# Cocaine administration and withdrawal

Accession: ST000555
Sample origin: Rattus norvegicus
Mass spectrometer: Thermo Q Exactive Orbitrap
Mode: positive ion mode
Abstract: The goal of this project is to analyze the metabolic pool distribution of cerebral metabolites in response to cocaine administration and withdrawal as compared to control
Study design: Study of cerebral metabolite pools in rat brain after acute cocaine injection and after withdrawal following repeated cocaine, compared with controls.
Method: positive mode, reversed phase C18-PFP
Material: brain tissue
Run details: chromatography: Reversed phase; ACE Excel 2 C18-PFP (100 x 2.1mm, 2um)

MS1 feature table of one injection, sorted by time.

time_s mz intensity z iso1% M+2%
117 535.6 2.4e4 - - -
118 210.1 8.6e4 - - -
118 536.8 6.2e4 1 29 26
118 353.2 3.2e4 - - -
118 382.2 9.9e4 1 24 -
118 195.2 9.9e4 - - -
118 212.1 8.7e4 - - -
118 226.2 4.3e4 - - -
118 536.2 3.7e4 - - -
118 449.1 3.3e4 1 33 -
118 233.2 2.9e4 - - -
118 714.2 2.7e4 - - -
119 95.3 5.4e4 - - -
119 189.1 4.2e4 - - -
119 211.2 2.7e4 - - -
119 622.9 7.4e4 1 42 -
119 219.2 4.7e4 - - -
119 298.1 4.3e4 - - -
119 264.0 4.1e4 - - -
119 351.4 3.7e4 - - -
119 176.1 3.4e4 - - -
119 681.9 2.8e4 - - -
119 526.4 2.8e4 - - -
119 281.2 2.5e4 - - -
119 467.5 7.1e4 - - -
119 327.3 4.5e4 - - -
119 152.1 4.1e4 - - -
119 209.2 3.8e4 - - -
119 246.2 3.5e4 - - -
119 165.0 3.4e4 - - -
119 159.2 2.8e4 - - -
119 129.2 2.4e4 - - -
120 249.2 9.0e4 - - -
120 234.1 4.0e4 - - -
120 445.8 3.3e4 - - -
120 170.2 3.0e4 - - -
120 164.2 2.9e4 - - -
120 666.9 2.8e4 - - -
120 158.2 2.4e4 - - -
120 532.3 7.8e4 1 29 16
